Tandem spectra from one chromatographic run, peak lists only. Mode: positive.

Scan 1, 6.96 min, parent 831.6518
productMz <- c(184.0686, 603.5402, 604.5592, 646.5741, 648.5734, 728.4706, 744.5512, 771.4779, 774.6035)
i <- c(4, 100, 4, 5, 5, 5, 84, 11, 26)

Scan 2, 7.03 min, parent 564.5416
productMz <- c(262.2531, 264.2684, 280.2632, 528.5167, 546.5266, 564.5374)
i <- c(49, 13, 7, 11, 100, 27)

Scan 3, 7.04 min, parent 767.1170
productMz <- c(120.9634, 164.0112, 184.0723, 185.0753, 187.0755, 339.2852, 340.2920, 603.5255, 604.5358, 625.5158, 626.5255, 627.5246, 627.5499, 723.5181, 724.4803, 724.5088)
i <- c(4, 9, 9, 5, 4, 7, 5, 6, 17, 27, 100, 5, 16, 5, 10, 6)

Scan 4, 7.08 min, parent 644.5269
productMz <- c(207.2139, 269.2287, 293.2241, 299.2584, 311.2373, 385.2855, 459.2658, 459.2982, 609.4818, 609.5105, 627.4858, 627.5527, 644.5272)
i <- c(6, 4, 3, 53, 4, 16, 5, 2, 4, 3, 16, 4, 100)

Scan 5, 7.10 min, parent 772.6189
productMz <- c(184.0734, 629.5448, 630.5537, 631.5577)
i <- c(9, 10, 14, 100)

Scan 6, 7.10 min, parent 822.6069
productMz <- c(184.0727, 681.5690, 763.6090, 764.6095, 822.6030)
i <- c(10, 22, 13, 100, 85)

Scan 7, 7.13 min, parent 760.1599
productMz <- c(184.0730, 185.0765, 618.5533, 619.5597)
i <- c(100, 7, 10, 16)

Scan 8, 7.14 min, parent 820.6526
productMz <- c(184.0732, 393.3369, 679.5668, 762.6015)
i <- c(5, 7, 100, 45)

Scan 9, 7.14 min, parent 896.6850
productMz <- c(184.0728, 812.6150, 813.6216, 838.6313, 896.6807)
i <- c(10, 5, 42, 100, 24)

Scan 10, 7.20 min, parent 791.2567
productMz <- c(184.0734, 185.0765, 186.0775)
i <- c(100, 36, 22)

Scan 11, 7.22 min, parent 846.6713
productMz <- c(184.0735, 788.6185, 846.6694)
i <- c(11, 100, 19)

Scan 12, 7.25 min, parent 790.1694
productMz <- c(124.9997, 184.0730, 185.0762, 186.0775)
i <- c(4, 100, 26, 6)

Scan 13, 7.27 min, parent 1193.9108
productMz <- c(184.0700, 259.1760, 603.4860, 615.4699, 751.5173, 752.5413, 762.5981, 776.6123, 784.6208, 785.3504, 788.5773, 788.6094, 788.6522, 789.5826, 789.6154, 789.6437, 790.6298, 791.6401, 792.5416, 793.5624, 810.5969, 810.6438, 811.5737, 811.6148, 812.6202, 814.6278, 815.5942, 815.6476, 836.5875, 836.6280, 838.6329, 841.3908, 841.4318, 897.4650, 971.6895, 1176.7977)
i <- c(23, 5, 5, 5, 8, 9, 9, 12, 4, 12, 10, 65, 11, 13, 33, 19, 17, 6, 5, 4, 100, 7, 7, 42, 4, 29, 7, 24, 6, 6, 8, 6, 6, 5, 6, 5)

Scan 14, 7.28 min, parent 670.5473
productMz <- c(293.2234, 311.2381, 325.2734, 385.2734, 523.4785, 635.5057, 653.5184, 670.5416)
i <- c(6, 10, 76, 20, 3, 14, 21, 100)

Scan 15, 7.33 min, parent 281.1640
productMz <- c(121.0294, 122.0347, 123.0326, 149.0237, 150.0269, 151.0288, 206.0914, 207.0915)
i <- c(6, 5, 4, 64, 80, 100, 10, 19)

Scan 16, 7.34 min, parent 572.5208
productMz <- c(309.2798, 415.3394, 537.4801, 555.5048, 572.5244)
i <- c(100, 7, 11, 23, 80)

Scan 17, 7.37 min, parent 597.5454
productMz <- c(297.2424, 299.2565, 300.2617, 311.2567, 312.2585, 314.2783, 325.2739, 326.2750, 338.2744, 339.2857, 340.2915, 562.4863, 580.5043)
i <- c(4, 8, 7, 20, 22, 5, 18, 22, 5, 10, 15, 100, 7)

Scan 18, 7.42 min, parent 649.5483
productMz <- c(59.0630, 167.1030, 277.2037, 299.2569, 363.2826, 438.3842, 438.4005, 481.2484, 530.5372, 537.3088, 548.5336, 548.5859, 589.4602, 590.4948, 631.4724, 631.6142, 649.5541)
i <- c(13, 3, 1, 3, 2, 1, 3, 1, 4, 1, 20, 3, 9, 3, 5, 15, 100)

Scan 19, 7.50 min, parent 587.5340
productMz <- c(311.2574, 312.2634, 313.2694, 314.2759, 315.2789, 316.2838, 550.4967, 551.4943, 552.4968, 570.5184, 587.5276)
i <- c(4, 12, 27, 33, 31, 15, 5, 5, 100, 4, 71)

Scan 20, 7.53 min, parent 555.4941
productMz <- c(285.2440, 299.2572, 313.2731, 313.2950, 327.2876, 537.4940)
i <- c(13, 30, 30, 5, 20, 100)

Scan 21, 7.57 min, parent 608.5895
productMz <- c(261.2234, 283.2723, 285.2417, 309.2467, 311.2621, 313.2765, 337.2687, 339.2901, 341.3067, 383.1395, 384.1472, 439.2057, 440.2104, 495.2679, 496.2713, 551.3441, 552.3323, 573.4886, 591.5142)
i <- c(5, 4, 9, 20, 9, 16, 6, 84, 14, 9, 13, 10, 33, 21, 100, 7, 80, 52, 6)

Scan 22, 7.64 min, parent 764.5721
productMz <- c(101.1092, 102.1287, 439.2007, 495.2563, 495.2820, 551.3290, 579.5320, 607.3904, 663.4565, 762.1348, 764.5736)
i <- c(1, 13, 1, 2, 1, 4, 1, 5, 16, 1, 100)

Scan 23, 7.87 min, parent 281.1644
productMz <- c(121.0273, 122.0317, 149.0233, 150.0271, 151.0284, 206.0905, 207.0918, 281.1674)
i <- c(5, 4, 58, 76, 100, 8, 18, 24)

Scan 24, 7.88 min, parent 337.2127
productMz <- c(59.0625, 254.1436, 279.0915, 337.2149)
i <- c(100, 7, 12, 60)

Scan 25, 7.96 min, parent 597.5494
productMz <- c(266.2723, 313.2758, 314.2791, 315.2801, 339.2915, 340.2903, 341.2992, 579.5224)
i <- c(4, 13, 25, 19, 7, 19, 18, 100)

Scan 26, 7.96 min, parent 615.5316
productMz <- c(313.2732, 314.2770, 315.2802, 316.2828, 339.2871, 340.2936, 341.2965, 342.2986, 578.5195, 579.5227, 580.5282, 598.5385)
i <- c(11, 25, 28, 13, 8, 21, 27, 16, 7, 8, 100, 12)

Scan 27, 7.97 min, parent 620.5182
productMz <- c(236.2366, 254.2475, 264.2684, 584.5773, 602.5875, 620.5218)
i <- c(28, 5, 10, 11, 94, 100)

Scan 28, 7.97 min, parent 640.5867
productMz <- c(339.2892, 340.2928, 341.2961, 604.5400, 605.5414, 623.5504, 640.5841)
i <- c(24, 54, 35, 4, 89, 11, 100)

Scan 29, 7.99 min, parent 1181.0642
productMz <- c(313.2738, 339.2888, 551.5067, 569.4547, 577.5103, 585.4324, 586.5035, 586.5457, 595.5126, 612.5574, 617.5336, 683.5954, 683.6209, 846.6509, 858.6276, 1181.0817)
i <- c(32, 20, 21, 12, 39, 5, 6, 47, 11, 100, 6, 32, 8, 7, 9, 23)

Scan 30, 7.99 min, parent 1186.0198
productMz <- c(591.4966, 617.5095, 1186.0221)
i <- c(30, 100, 51)

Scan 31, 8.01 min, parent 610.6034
productMz <- c(219.2090, 311.2556, 313.2749, 337.2726, 339.2903, 341.3027, 575.5020, 577.5249, 593.5154)
i <- c(5, 58, 23, 17, 78, 14, 100, 7, 7)

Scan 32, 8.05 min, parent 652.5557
productMz <- c(268.2650, 313.2697, 314.2831, 327.2881, 328.2899, 329.2943, 340.2951, 353.2686, 355.2802, 364.2854, 378.3083, 379.2831, 381.2979, 547.4706, 575.4972, 616.6004, 617.5396, 634.6279, 635.5511, 652.5573)
i <- c(1, 1, 3, 4, 5, 2, 2, 13, 1, 1, 1, 2, 25, 5, 10, 2, 11, 5, 5, 100)

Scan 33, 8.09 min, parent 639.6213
productMz <- c(313.2749, 314.2781, 339.2895, 340.2933, 366.3099, 603.5372, 604.5379, 622.5498)
i <- c(5, 5, 55, 60, 4, 5, 100, 15)

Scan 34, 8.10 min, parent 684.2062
productMz <- c(147.0661, 207.0327, 221.0856, 266.9948, 281.0544, 324.9894, 341.0180, 355.0712, 400.9868, 429.0887, 667.4694, 684.2031)
i <- c(1, 2, 4, 2, 3, 1, 14, 10, 2, 23, 1, 100)

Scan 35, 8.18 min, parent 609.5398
productMz <- c(265.2680, 313.2728, 327.2906, 339.2776, 339.2950, 353.3006, 573.5702, 591.5403, 591.5938)
i <- c(9, 18, 39, 6, 28, 9, 7, 100, 41)

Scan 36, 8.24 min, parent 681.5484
productMz <- c(495.2675, 496.2687, 551.3286, 552.3292, 608.3920, 664.4568, 681.5414)
i <- c(5, 13, 4, 17, 26, 96, 100)

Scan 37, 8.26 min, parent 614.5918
productMz <- c(313.2737, 327.2884, 341.3036, 579.5330, 597.5406)
i <- c(26, 24, 25, 100, 5)

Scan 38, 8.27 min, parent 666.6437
productMz <- c(313.2733, 314.2769, 315.2794, 339.2908, 340.2921, 341.2981, 342.3103, 343.3096, 364.2905, 365.3006, 366.3099, 367.3092, 392.3230, 393.3300, 631.5564, 648.6301, 649.5675)
i <- c(10, 15, 8, 9, 14, 15, 9, 5, 7, 8, 6, 6, 10, 10, 100, 7, 38)

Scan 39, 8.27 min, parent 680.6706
productMz <- c(439.2021, 495.2650, 551.3279, 607.3912, 663.4544)
i <- c(4, 19, 22, 34, 100)

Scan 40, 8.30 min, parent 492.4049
productMz <- c(102.1276, 410.4346, 411.1068, 475.2662, 492.4053)
i <- c(100, 4, 4, 5, 70)

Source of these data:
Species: Homo sapiens
Study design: Lipidomics of HuH-7_Lok liver cell lines with stable overexpression or shRNA knockdown of NAFLD-associated genes such as PNPLA3, GCKR, PPP1R3B and TM6SF2. All cells were loaded with oleate-BSA before collection. The design compares modified lines with vector or non-targeting controls.
Run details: medium: delipidated serum DMEM; dose: 200 µM oleate for 24 h; genotype: PPP1R3B knockdown (shRNA); treatment: BSA-oleate; strain: HuH-7_Lok; material: HuH-7_Lok liver cell line cells
Title: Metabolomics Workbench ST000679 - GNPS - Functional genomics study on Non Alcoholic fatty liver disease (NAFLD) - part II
